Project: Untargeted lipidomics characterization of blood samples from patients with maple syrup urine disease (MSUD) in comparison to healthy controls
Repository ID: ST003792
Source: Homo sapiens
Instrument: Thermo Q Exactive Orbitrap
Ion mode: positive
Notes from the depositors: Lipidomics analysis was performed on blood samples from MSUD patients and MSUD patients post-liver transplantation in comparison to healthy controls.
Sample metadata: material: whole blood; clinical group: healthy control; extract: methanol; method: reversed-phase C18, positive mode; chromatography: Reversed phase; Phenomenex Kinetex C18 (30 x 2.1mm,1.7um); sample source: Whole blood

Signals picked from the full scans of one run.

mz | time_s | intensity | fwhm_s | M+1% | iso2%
764.5065 | 114 | 2.8e4 | 14 | - | -
554.1762 | 116 | 1.4e5 | 5 | 48 | -
687.4593 | 116 | 1.2e5 | 5 | - | -
349.2374 | 116 | 9.6e4 | 13 | 25 | -
510.4360 | 116 | 8.3e4 | 7 | - | -
824.5066 | 116 | 7.2e4 | 5 | - | -
946.7037 | 116 | 6.7e4 | 7 | 67 | -
575.4670 | 116 | 6.3e4 | 9 | - | -
592.4956 | 116 | 5.3e4 | 5 | - | -
990.7295 | 116 | 4.7e4 | 7 | - | -
482.3695 | 116 | 4.3e4 | 5 | - | -
445.2333 | 116 | 3.0e4 | 51 | - | -
377.2285 | 116 | 2.3e4 | 13 | - | -
239.1642 | 116 | 2.2e4 | 87 | - | -
858.5119 | 117 | 2.2e5 | 17 | 52 | -
172.1155 | 117 | 2.1e5 | 22 | - | -
830.5165 | 117 | 1.9e5 | 18 | 43 | -
435.2645 | 117 | 1.6e5 | 11 | 26 | -
902.6769 | 117 | 1.1e5 | 8 | 57 | -
717.5544 | 117 | 1.0e5 | 5 | - | -
722.4964 | 117 | 8.5e4 | 7 | - | -
478.3320 | 117 | 8.2e4 | 12 | 31 | -
744.5825 | 117 | 5.0e4 | 8 | - | -
805.5417 | 117 | 4.0e4 | 20 | - | -
450.3008 | 117 | 3.1e4 | 7 | - | -
788.6078 | 117 | 3.0e4 | 5 | - | -
814.6231 | 118 | 1.8e5 | 8 | 58 | -
858.6502 | 118 | 1.6e5 | 8 | 63 | 24
886.5431 | 118 | 1.4e5 | 14 | 54 | -
492.3452 | 118 | 1.3e5 | 4 | - | -
715.5384 | 118 | 1.1e5 | 4 | - | -
854.5532 | 118 | 9.7e4 | 13 | 54 | -
828.5372 | 118 | 8.6e4 | 16 | 57 | -
466.4105 | 118 | 6.1e4 | 7 | - | -
700.5568 | 118 | 4.4e4 | 5 | - | -
196.1332 | 118 | 2.4e4 | 61 | - | -
917.5394 | 118 | 2.3e4 | 7 | - | -
770.5986 | 120 | 2.4e5 | 8 | 43 | -
888.5596 | 120 | 1.2e5 | 13 | 44 | -
614.5353 | 120 | 8.7e4 | 9 | - | -
619.4911 | 120 | 8.5e4 | 9 | - | -
655.5623 | 120 | 6.3e4 | 11 | - | -
882.5114 | 120 | 6.0e4 | 18 | 53 | -
656.5306 | 120 | 5.2e4 | 7 | - | -
858.5479 | 120 | 4.1e4 | 27 | - | -
422.3838 | 120 | 4.1e4 | 7 | - | -
856.5320 | 120 | 3.4e4 | 18 | - | -
635.4655 | 120 | 2.9e4 | 7 | - | -
840.5017 | 120 | 2.6e4 | 18 | - | -
170.1176 | 120 | 2.2e4 | 94 | - | -
726.5724 | 121 | 2.9e5 | 8 | 39 | -
790.5214 | 121 | 2.3e5 | 7 | 44 | 19
842.5168 | 121 | 1.7e5 | 17 | 44 | -
277.1756 | 121 | 7.8e4 | 109 | - | -
417.3364 | 121 | 6.8e4 | 8 | - | -
612.5025 | 121 | 5.5e4 | 5 | - | -
838.5206 | 121 | 4.5e4 | 21 | - | -
787.5312 | 121 | 4.2e4 | 5 | - | -
317.2687 | 121 | 4.0e4 | 7 | - | -
281.2476 | 121 | 3.8e4 | 16 | - | -
648.4234 | 121 | 3.0e4 | 11 | - | -
835.5505 | 121 | 3.0e4 | 13 | - | -
263.2370 | 121 | 3.0e4 | 39 | - | -
186.9955 | 121 | 2.8e4 | 26 | - | -
820.5343 | 122 | 2.3e5 | 7 | 52 | -
273.1671 | 122 | 1.7e5 | 86 | - | -
812.5066 | 122 | 1.1e5 | 20 | 46 | -
594.4129 | 122 | 1.0e5 | 5 | - | -
399.3259 | 122 | 9.2e4 | 10 | - | -
521.3954 | 122 | 7.3e4 | 13 | - | -
890.5729 | 122 | 5.1e4 | 13 | - | -
747.5013 | 122 | 4.6e4 | 17 | - | -
597.5087 | 122 | 3.6e4 | 11 | - | -
459.3080 | 122 | 3.1e4 | 16 | - | -
868.5343 | 123 | 1.4e5 | 9 | 55 | -
695.3585 | 123 | 1.3e5 | 4 | - | -
654.3317 | 123 | 1.3e5 | 5 | - | -
836.5973 | 123 | 1.3e5 | 5 | - | -
328.3211 | 123 | 7.6e4 | 7 | - | -
421.3061 | 123 | 7.3e4 | 10 | - | -
568.4773 | 123 | 6.6e4 | 8 | - | -
756.4814 | 123 | 2.8e4 | 5 | - | -
834.5827 | 125 | 2.3e5 | 9 | 45 | -
874.5794 | 125 | 1.9e5 | 8 | 55 | -
385.2348 | 125 | 1.8e5 | 7 | - | -
856.5691 | 125 | 1.4e5 | 16 | 49 | -
620.4286 | 125 | 1.3e5 | 5 | - | -
334.3105 | 125 | 1.1e5 | 5 | - | -
444.3800 | 125 | 9.2e4 | 8 | - | -
401.2085 | 125 | 8.7e4 | 9 | - | -
840.5368 | 125 | 6.7e4 | 20 | - | -
524.4521 | 125 | 6.7e4 | 8 | - | -
140.0682 | 125 | 6.1e4 | 5 | - | -
794.4962 | 125 | 5.4e4 | 17 | - | -
810.4894 | 125 | 4.3e4 | 20 | 53 | -
468.3897 | 125 | 4.2e4 | 21 | - | -
853.5418 | 125 | 3.6e4 | 9 | - | -
227.1278 | 125 | 3.2e4 | 91 | - | -
408.3096 | 125 | 2.8e4 | 8 | - | -
265.1433 | 125 | 2.4e4 | 8 | - | -
